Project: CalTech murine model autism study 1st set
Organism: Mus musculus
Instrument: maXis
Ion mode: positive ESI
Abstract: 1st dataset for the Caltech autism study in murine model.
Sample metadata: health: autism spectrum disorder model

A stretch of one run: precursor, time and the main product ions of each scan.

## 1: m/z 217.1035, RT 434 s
84.9595 / 8 | 89.0572 / 3 | 105.0706 / 5 | 115.9991 / 5 |
117.0691 / 6 | 131.0122 / 8 | 132.9580 / 6 | 141.0008 / 9 |
151.9432 / 5 | 175.0311 / 7 | 176.0279 / 12 | 179.9305 / 6 |
182.8780 / 6 | 217.1028 / 100

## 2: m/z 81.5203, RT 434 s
76.5134 / 29 | 78.9861 / 14 | 79.0175 / 100

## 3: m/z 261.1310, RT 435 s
82.9435 / 11 | 98.9710 / 10 | 108.9924 / 11 | 125.1001 / 11 |
129.0169 / 8 | 139.1163 / 11 | 155.9937 / 12 | 158.0129 / 9 |
158.0695 / 8 | 178.0749 / 11 | 196.0032 / 14 | 197.0072 / 11 |
203.0848 / 10 | 218.1108 / 17 | 219.9323 / 13 | 237.0256 / 14 |
239.0979 / 12 | 261.1285 / 100

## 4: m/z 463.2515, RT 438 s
101.0601 / 13 | 136.0568 / 10 | 159.9414 / 17 | 164.8674 / 12 |
175.8998 / 10 | 177.0086 / 10 | 202.1100 / 11 | 223.0725 / 24 |
223.1227 / 12 | 225.1313 / 11 | 229.0729 / 11 | 236.0040 / 15 |
238.0973 / 18 | 248.8609 / 12 | 261.1241 / 15 | 283.1661 / 11 |
284.0198 / 15 | 303.2309 / 10 | 304.8771 / 14 | 325.0115 / 17 |
355.2265 / 12 | 387.2627 / 10 | 391.1631 / 21 | 400.0497 / 12 |
403.8846 / 13 | 407.1636 / 14 | 433.2009 / 49 | 463.2529 / 100

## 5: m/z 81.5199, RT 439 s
78.9899 / 9 | 79.0158 / 100 | 79.2340 / 4

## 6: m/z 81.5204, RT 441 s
76.5170 / 17 | 79.0180 / 100

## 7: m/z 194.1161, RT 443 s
89.0586 / 10 | 119.0891 / 11 | 120.9773 / 11 | 135.0450 / 39 |
136.1025 / 12 | 153.0078 / 7 | 153.9782 / 7 | 154.9733 / 7 |
157.0087 / 24 | 165.0053 / 9 | 169.9855 / 12 | 170.9570 / 8 |
171.9876 / 9 | 173.0116 / 10 | 174.9666 / 11 | 194.1190 / 100

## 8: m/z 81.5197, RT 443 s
79.0171 / 100 | 79.5201 / 7 | 80.0157 / 8

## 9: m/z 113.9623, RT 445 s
89.9976 / 12 | 90.9493 / 9 | 99.0051 / 12 | 100.0059 / 13 |
100.9439 / 12 | 101.0098 / 9 | 102.0102 / 8 | 111.0143 / 13 |
113.9630 / 100

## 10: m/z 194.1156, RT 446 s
89.0572 / 6 | 95.0482 / 4 | 119.0491 / 5 | 121.0035 / 6 |
128.9876 / 5 | 134.9667 / 4 | 135.0021 / 4 | 135.0402 / 18 |
146.1601 / 8 | 147.1154 / 6 | 150.9362 / 3 | 152.9019 / 3 |
153.0465 / 6 | 159.9881 / 6 | 161.0785 / 5 | 167.0486 / 6 |
167.0698 / 23 | 167.9814 / 4 | 170.9396 / 7 | 172.9742 / 8 |
173.0823 / 5 | 177.0120 / 4 | 178.9849 / 4 | 182.0886 / 6 |
188.0991 / 7 | 190.9915 / 3 | 192.0725 / 7 | 194.1168 / 100

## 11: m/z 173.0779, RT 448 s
76.9264 / 6 | 76.9895 / 9 | 84.9359 / 4 | 109.0981 / 7 |
111.1158 / 6 | 115.9613 / 4 | 116.0382 / 5 | 131.9274 / 20 |
132.8862 / 5 | 133.9241 / 9 | 137.0935 / 6 | 142.9525 / 3 |
142.9820 / 7 | 144.9961 / 5 | 148.9866 / 12 | 149.9402 / 16 |
150.0092 / 5 | 155.1100 / 5 | 155.9677 / 3 | 169.0055 / 7 |
169.0708 / 6 | 173.0778 / 100

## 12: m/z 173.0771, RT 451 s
84.9579 / 6 | 90.9027 / 7 | 131.9385 / 13 | 132.0027 / 12 |
149.0044 / 7 | 149.9390 / 24 | 150.0124 / 20 | 151.9663 / 6 |
151.9898 / 10 | 173.0766 / 100

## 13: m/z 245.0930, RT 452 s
83.0876 / 58 | 107.0814 / 30 | 119.0810 / 56 | 124.9895 / 44 |
131.0288 / 62 | 134.0692 / 34 | 136.1245 / 68 | 139.9949 / 32 |
154.9973 / 28 | 156.9521 / 32 | 158.9972 / 60 | 169.0489 / 96 |
173.9747 / 46 | 177.0961 / 56 | 178.0540 / 100 | 194.1314 / 40 |
201.0059 / 40 | 203.9936 / 64 | 204.0631 / 42 | 204.9999 / 52 |
207.0142 / 68 | 213.1304 / 68 | 225.0181 / 48 | 225.0971 / 40 |
228.2260 / 30 | 232.0951 / 36 | 234.1086 / 46 | 236.0790 / 98

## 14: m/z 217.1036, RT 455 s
92.9039 / 5 | 130.9996 / 8 | 132.9931 / 7 | 133.9253 / 17 |
134.8723 / 5 | 134.8878 / 4 | 135.9309 / 6 | 151.9393 / 4 |
156.9530 / 4 | 158.0130 / 4 | 159.0352 / 8 | 174.9535 / 12 |
175.9435 / 8 | 176.0896 / 5 | 176.9663 / 4 | 177.0025 / 13 |
181.0267 / 7 | 185.9565 / 7 | 192.9652 / 4 | 192.9898 / 6 |
194.9804 / 4 | 195.0056 / 11 | 198.0058 / 8 | 217.1050 / 100

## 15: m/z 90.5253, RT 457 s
79.0183 / 37 | 87.0020 / 39 | 88.0040 / 41 | 88.0225 / 100

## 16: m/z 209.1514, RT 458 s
84.9593 / 14 | 105.9401 / 12 | 142.9825 / 9 | 143.9984 / 35 |
149.1367 / 8 | 150.0639 / 9 | 157.0873 / 5 | 168.9505 / 12 |
169.0353 / 11 | 169.9898 / 8 | 186.0128 / 11 | 186.9654 / 15 |
187.9890 / 9 | 188.0278 / 12 | 189.0160 / 11 | 190.0624 / 14 |
192.1226 / 8 | 192.1402 / 5 | 209.1540 / 100

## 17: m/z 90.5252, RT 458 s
77.9979 / 9 | 78.9971 / 6 | 79.0168 / 19 | 86.9988 / 14 |
88.0228 / 100 | 88.9988 / 6 | 89.0227 / 5

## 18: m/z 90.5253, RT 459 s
78.9977 / 18 | 79.0175 / 32 | 79.9844 / 5 | 87.0027 / 90 |
88.0023 / 24 | 88.0223 / 100

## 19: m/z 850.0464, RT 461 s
175.9804 / 3 | 229.1248 / 4 | 234.9611 / 3 | 236.9582 / 8 |
242.0404 / 3 | 245.9334 / 6 | 320.9316 / 4 | 328.2024 / 5 |
340.0162 / 4 | 355.8144 / 3 | 359.9370 / 5 | 539.1969 / 3 |
543.9546 / 7 | 544.9625 / 4 | 563.9633 / 4 | 578.1675 / 4 |
583.9623 / 6 | 655.9615 / 5 | 675.9829 / 11 | 677.0078 / 4 |
718.9487 / 4 | 772.3740 / 5 | 800.9655 / 3 | 807.9968 / 100 |
808.1161 / 3 | 808.9401 / 3 | 809.0055 / 27 | 850.0416 / 30

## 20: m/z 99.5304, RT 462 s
77.9986 / 14 | 78.9985 / 45 | 79.0187 / 14 | 80.0061 / 14 |
82.9929 / 12 | 87.0038 / 100 | 88.0057 / 27 | 90.9462 / 13 |
91.9992 / 16 | 93.9995 / 16 | 96.0089 / 39 | 97.0097 / 54 |
97.8809 / 10

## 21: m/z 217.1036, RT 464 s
133.9511 / 9 | 134.8871 / 10 | 136.9279 / 12 | 153.9397 / 6 |
157.0257 / 7 | 174.9554 / 6 | 177.0092 / 5 | 177.0195 / 9 |
178.1162 / 8 | 187.1216 / 9 | 192.9650 / 6 | 194.9879 / 14 |
199.1502 / 4 | 210.9777 / 8 | 211.0221 / 9 | 212.0064 / 7 |
217.1030 / 100

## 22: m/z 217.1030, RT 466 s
98.9849 / 3 | 106.0806 / 6 | 128.9853 / 4 | 133.9709 / 5 |
134.9632 / 4 | 135.9244 / 3 | 139.9962 / 4 | 143.9867 / 3 |
145.0995 / 4 | 145.9524 / 7 | 151.9857 / 4 | 158.0060 / 3 |
158.9370 / 4 | 162.9855 / 5 | 165.2130 / 7 | 170.9067 / 3 |
171.9906 / 3 | 174.0927 / 5 | 174.9552 / 11 | 175.0480 / 2 |
175.9661 / 7 | 185.0894 / 4 | 192.9746 / 9 | 192.9962 / 4 |
193.9798 / 4 | 196.1191 / 7 | 217.1042 / 100

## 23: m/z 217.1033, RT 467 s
133.9322 / 11 | 139.0181 / 5 | 141.0030 / 7 | 142.9553 / 7 |
149.0048 / 5 | 152.9754 / 7 | 156.0639 / 6 | 158.0049 / 5 |
160.0043 / 5 | 163.0585 / 8 | 166.9873 / 5 | 169.9903 / 7 |
171.8432 / 5 | 173.9851 / 4 | 174.1021 / 5 | 174.9580 / 10 |
175.9055 / 4 | 175.9574 / 6 | 176.9503 / 8 | 178.9089 / 5 |
192.9612 / 6 | 193.9942 / 4 | 194.9576 / 7 | 194.9981 / 8 |
195.0311 / 7 | 197.0020 / 6 | 209.9767 / 6 | 217.1047 / 100

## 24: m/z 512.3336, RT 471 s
104.1060 / 14 | 121.0464 / 11 | 140.9921 / 7 | 146.9964 / 7 |
163.0778 / 8 | 173.0480 / 7 | 183.0073 / 7 | 184.0712 / 77 |
201.0284 / 8 | 207.0142 / 8 | 207.9459 / 9 | 209.0190 / 7 |
209.1978 / 8 | 250.0258 / 8 | 263.1791 / 7 | 293.9111 / 8 |
300.8851 / 7 | 336.8741 / 9 | 337.2491 / 7 | 361.9614 / 9 |
411.0118 / 17 | 423.0791 / 9 | 451.1335 / 7 | 457.2258 / 7 |
468.9813 / 8 | 509.3412 / 8 | 510.3424 / 10 | 512.3366 / 100

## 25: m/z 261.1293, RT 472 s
116.9870 / 14 | 158.0086 / 9 | 167.0683 / 10 | 168.0771 / 11 |
194.9983 / 9 | 199.9917 / 14 | 209.0299 / 6 | 218.9449 / 9 |
220.8693 / 10 | 222.9573 / 6 | 239.0537 / 11 | 244.0879 / 8 |
247.0959 / 9 | 261.1273 / 100

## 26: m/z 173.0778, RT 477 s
98.0534 / 6 | 102.9435 / 5 | 116.0004 / 5 | 131.9251 / 13 |
132.9252 / 5 | 132.9630 / 5 | 133.0156 / 8 | 133.9316 / 10 |
133.9709 / 5 | 134.9571 / 4 | 149.1341 / 5 | 149.9460 / 3 |
150.0107 / 8 | 154.0891 / 4 | 155.9473 / 5 | 161.0278 / 6 |
167.9740 / 5 | 168.9478 / 3 | 171.0629 / 7 | 173.0774 / 100

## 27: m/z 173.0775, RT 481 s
116.9277 / 6 | 117.1009 / 7 | 126.9615 / 5 | 129.0683 / 5 |
131.9297 / 4 | 133.9318 / 8 | 142.9813 / 7 | 145.0226 / 8 |
149.9377 / 12 | 149.9606 / 23 | 150.9686 / 6 | 151.9381 / 7 |
154.0389 / 3 | 158.9372 / 6 | 168.9800 / 8 | 173.0768 / 100

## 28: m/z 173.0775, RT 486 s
90.9010 / 6 | 97.0906 / 7 | 115.0509 / 7 | 126.0386 / 10 |
126.9663 / 13 | 130.0601 / 6 | 130.9490 / 7 | 132.0031 / 5 |
133.9284 / 13 | 141.0186 / 8 | 141.9531 / 10 | 149.9384 / 13 |
149.9671 / 7 | 150.0132 / 29 | 150.9650 / 14 | 153.9578 / 8 |
156.9826 / 4 | 173.0783 / 100

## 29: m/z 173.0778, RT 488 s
84.9582 / 6 | 130.9424 / 7 | 131.9292 / 13 | 131.9989 / 6 |
132.1194 / 5 | 137.9604 / 6 | 149.9389 / 19 | 150.0177 / 6 |
150.9377 / 6 | 151.0176 / 4 | 154.9640 / 6 | 155.1034 / 6 |
155.9646 / 4 | 156.9785 / 8 | 167.8701 / 3 | 167.9489 / 4 |
167.9705 / 6 | 173.0775 / 100

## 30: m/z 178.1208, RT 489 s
91.0546 / 9 | 119.0507 / 12 | 135.9693 / 6 | 138.0521 / 7 |
139.0097 / 6 | 149.0124 / 7 | 153.9320 / 5 | 160.0056 / 6 |
178.1245 / 100

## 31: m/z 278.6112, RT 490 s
80.0600 / 41 | 95.0837 / 35 | 98.9833 / 26 | 124.9974 / 33 |
128.0615 / 32 | 130.9798 / 39 | 138.9858 / 29 | 149.0224 / 83 |
153.9891 / 26 | 154.9986 / 28 | 170.9124 / 73 | 186.9288 / 32 |
188.9329 / 28 | 191.0359 / 32 | 192.9612 / 34 | 195.1240 / 40 |
203.0377 / 43 | 213.9502 / 100 | 227.0563 / 27 | 228.9801 / 31 |
234.9440 / 27 | 237.1008 / 30 | 240.0981 / 38 | 244.9492 / 58 |
254.9589 / 30 | 265.9373 / 47 | 271.0576 / 37 | 271.1068 / 35

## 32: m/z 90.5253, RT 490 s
78.0004 / 12 | 79.0182 / 21 | 87.0032 / 100 | 88.0023 / 21 |
88.0225 / 28 | 88.0496 / 14 | 89.0042 / 14

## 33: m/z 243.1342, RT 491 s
100.9789 / 5 | 117.9901 / 5 | 128.9377 / 5 | 155.9691 / 4 |
159.9803 / 3 | 177.0010 / 6 | 192.8811 / 4 | 212.8457 / 4 |
215.0163 / 3 | 216.0352 / 4 | 221.0268 / 5 | 226.1708 / 4 |
243.1355 / 100

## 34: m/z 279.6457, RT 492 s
104.1080 / 32 | 121.0163 / 18 | 124.9960 / 20 | 130.9999 / 28 |
136.9311 / 31 | 144.0534 / 17 | 149.0174 / 17 | 150.9423 / 18 |
154.9421 / 15 | 158.0393 / 49 | 162.9573 / 16 | 167.0436 / 22 |
168.0190 / 24 | 172.9907 / 22 | 184.0718 / 100 | 185.9034 / 15 |
187.9845 / 21 | 192.8982 / 15 | 192.9589 / 25 | 201.0007 / 15 |
211.9199 / 18 | 228.9739 / 25 | 230.8575 / 17 | 231.8602 / 18 |
232.0400 / 15 | 234.9318 / 15 | 245.0414 / 17 | 278.1408 / 23

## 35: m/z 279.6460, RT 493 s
99.0789 / 43 | 104.1047 / 100 | 141.1309 / 65 | 149.0167 / 37 |
156.8861 / 96 | 162.9418 / 41 | 177.0436 / 65 | 184.0710 / 73 |
185.0752 / 61 | 194.9815 / 45 | 203.1470 / 73 | 210.9674 / 39 |
214.8567 / 33 | 225.0624 / 49 | 228.9860 / 59 | 233.9400 / 61 |
234.8825 / 43 | 235.1648 / 65 | 236.0575 / 51 | 238.9426 / 45 |
241.0741 / 67 | 241.1031 / 35 | 249.0821 / 59 | 253.8780 / 53 |
264.0092 / 47 | 271.1316 / 51 | 273.0002 / 65 | 273.9745 / 55

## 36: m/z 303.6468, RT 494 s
88.0368 / 50 | 91.0546 / 83 | 104.1087 / 60 | 118.9189 / 93 |
119.0810 / 45 | 129.0681 / 75 | 136.1100 / 47 | 149.0820 / 48 |
154.9425 / 40 | 167.1100 / 42 | 183.8336 / 52 | 192.9601 / 100 |
198.2173 / 45 | 201.9331 / 48 | 205.0391 / 42 | 212.2314 / 85 |
213.8813 / 40 | 235.1074 / 48 | 240.0965 / 48 | 246.9885 / 67 |
256.0953 / 50 | 270.1063 / 45 | 281.1027 / 47 | 293.1680 / 60 |
301.6862 / 65 | 301.9185 / 55

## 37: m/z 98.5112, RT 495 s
77.0200 / 17 | 79.9947 / 12 | 81.0313 / 19 | 87.0032 / 100 |
88.0036 / 38 | 96.0085 / 10 | 97.0082 / 85

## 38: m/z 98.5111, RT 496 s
77.9999 / 16 | 83.0366 / 25 | 86.0054 / 15 | 87.0040 / 86 |
88.0049 / 33 | 90.0081 / 24 | 90.9544 / 16 | 96.0100 / 100 |
97.0089 / 24

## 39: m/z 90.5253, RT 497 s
77.9986 / 12 | 79.0180 / 22 | 82.9938 / 5 | 87.0049 / 100 |
88.0039 / 21 | 88.0217 / 47 | 89.0050 / 12

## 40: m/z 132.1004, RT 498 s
86.0949 / 19 | 97.0101 / 11 | 111.0242 / 12 | 113.9615 / 5 |
118.0140 / 11 | 120.0231 / 12 | 122.0108 / 6 | 122.9978 / 7 |
129.9520 / 5 | 132.1006 / 100

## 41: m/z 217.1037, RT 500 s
98.9895 / 4 | 130.9984 / 3 | 135.9220 / 8 | 140.9991 / 5 |
151.9371 / 12 | 156.8952 / 8 | 158.0131 / 4 | 159.0050 / 4 |
169.9911 / 3 | 173.9823 / 4 | 174.9637 / 5 | 175.9668 / 5 |
176.9422 / 5 | 183.0034 / 8 | 185.9929 / 5 | 192.8667 / 6 |
193.9604 / 6 | 194.9710 / 9 | 195.0240 / 4 | 210.9895 / 3 |
217.1054 / 100

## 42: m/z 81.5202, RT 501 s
76.5132 / 30 | 78.7829 / 11 | 79.0164 / 100 | 79.0703 / 9

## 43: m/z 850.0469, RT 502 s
86.0988 / 4 | 123.9910 / 3 | 153.9878 / 5 | 184.0728 / 7 |
228.9075 / 4 | 235.9710 / 4 | 242.1901 / 3 | 257.2077 / 4 |
257.9367 / 3 | 453.2550 / 3 | 516.9869 / 4 | 527.1086 / 3 |
543.9595 / 5 | 583.9702 / 4 | 607.2722 / 4 | 645.7567 / 4 |
649.0468 / 3 | 653.0579 / 3 | 655.9760 / 3 | 675.9727 / 12 |
759.0485 / 3 | 786.1301 / 3 | 807.9988 / 100 | 808.9986 / 18 |
809.9918 / 5 | 832.2086 / 3 | 848.0141 / 4 | 850.0447 / 42

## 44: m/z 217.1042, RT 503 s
80.9493 / 6 | 90.9752 / 4 | 111.9518 / 4 | 117.0715 / 4 |
133.9305 / 6 | 134.9194 / 3 | 135.9288 / 3 | 147.0793 / 5 |
148.9149 / 6 | 150.9683 / 4 | 151.0003 / 5 | 151.9369 / 13 |
152.9528 / 5 | 158.0096 / 3 | 173.1115 / 6 | 174.9500 / 4 |
177.0188 / 6 | 183.0835 / 5 | 192.9111 / 3 | 193.0248 / 7 |
193.9544 / 6 | 193.9913 / 4 | 198.1466 / 2 | 203.0244 / 3 |
209.9407 / 4 | 211.0077 / 3 | 217.1040 / 100

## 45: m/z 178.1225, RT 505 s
91.0537 / 9 | 108.9549 / 7 | 119.0486 / 5 | 136.9259 / 6 |
136.9617 / 6 | 137.9226 / 6 | 153.9369 / 8 | 155.9782 / 12 |
159.9666 / 7 | 174.9050 / 6 | 178.1239 / 100

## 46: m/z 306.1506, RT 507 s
91.0497 / 14 | 95.0855 / 29 | 104.1033 / 14 | 112.9954 / 27 |
162.1359 / 23 | 184.0710 / 100 | 198.9671 / 27 | 199.9327 / 19 |
219.0990 / 16 | 238.1233 / 28 | 239.2113 / 17 | 239.2440 / 20 |
239.9947 / 24 | 240.1018 / 28 | 240.9911 / 19 | 258.0504 / 32 |
262.8788 / 19 | 268.1461 / 38 | 274.9761 / 17 | 276.8339 / 18 |
277.1570 / 30 | 287.1469 / 16 | 295.1505 / 28 | 296.0569 / 28 |
296.1172 / 26 | 296.1435 / 31 | 300.0166 / 24 | 304.2971 / 76

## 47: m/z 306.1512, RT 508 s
85.0980 / 34 | 122.0252 / 24 | 131.0011 / 29 | 154.9404 / 78 |
158.0390 / 24 | 162.9494 / 47 | 184.0740 / 47 | 192.9180 / 33 |
202.8897 / 26 | 208.8374 / 25 | 208.9524 / 21 | 210.0924 / 26 |
211.9383 / 22 | 223.9960 / 22 | 230.0715 / 31 | 238.9551 / 23 |
241.1074 / 31 | 259.0098 / 36 | 259.9217 / 32 | 270.0463 / 23 |
274.7064 / 22 | 277.0008 / 23 | 277.1547 / 100 | 289.2188 / 23 |
295.1361 / 32 | 296.0497 / 22 | 304.2985 / 53

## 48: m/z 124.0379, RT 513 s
78.0334 / 1 | 79.0410 / 1 | 90.9483 / 2 | 99.9487 / 1 |
100.9956 / 1 | 113.9604 / 1 | 115.9652 / 1 | 116.9700 / 1 |
117.9564 / 1 | 124.0386 / 100

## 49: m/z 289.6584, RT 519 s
79.0534 / 20 | 104.1081 / 47 | 110.0793 / 17 | 118.9202 / 16 |
121.0995 / 14 | 125.0006 / 15 | 129.9845 / 20 | 145.1110 / 20 |
164.9948 / 13 | 167.0505 / 14 | 173.9245 / 20 | 184.0732 / 69 |
185.0120 / 19 | 192.0141 / 15 | 196.8986 / 17 | 196.9252 / 25 |
223.9978 / 23 | 228.8973 / 16 | 231.1209 / 15 | 237.9893 / 14 |
240.0976 / 100 | 241.1115 / 29 | 255.9111 / 18 | 256.0030 / 41 |
265.2482 / 27 | 274.0297 / 21 | 284.0175 / 22 | 288.1544 / 27

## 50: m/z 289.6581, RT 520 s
83.0855 / 17 | 104.1042 / 61 | 125.0000 / 20 | 138.9817 / 19 |
139.0016 / 17 | 140.9820 / 32 | 163.9173 / 17 | 173.1249 / 22 |
184.0347 / 21 | 204.0325 / 19 | 205.1954 / 25 | 206.9209 / 22 |
214.9404 / 45 | 215.9575 / 18 | 226.0741 / 18 | 237.9929 / 50 |
240.0634 / 20 | 240.0959 / 100 | 247.0824 / 18 | 248.9414 / 17 |
252.9734 / 24 | 256.0165 / 58 | 265.2499 / 34 | 267.0546 / 22 |
270.0129 / 25 | 279.1179 / 17 | 284.0236 / 28 | 287.0216 / 20

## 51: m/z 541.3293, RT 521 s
86.0941 / 12 | 104.1048 / 69 | 124.9995 / 5 | 138.9759 / 6 |
146.9797 / 12 | 155.0061 / 5 | 184.0712 / 18 | 186.9837 / 7 |
282.2435 / 6 | 339.2071 / 5 | 339.2873 / 10 | 340.2877 / 6 |
346.1333 / 6 | 370.6626 / 5 | 395.4726 / 6 | 473.2497 / 6 |
475.2144 / 15 | 485.1400 / 5 | 485.2146 / 8 | 485.2639 / 100 |
486.2727 / 22 | 498.4940 / 10 | 504.3498 / 8 | 508.4943 / 5 |
509.9993 / 7 | 510.5129 / 7 | 522.3673 / 11 | 541.3307 / 75
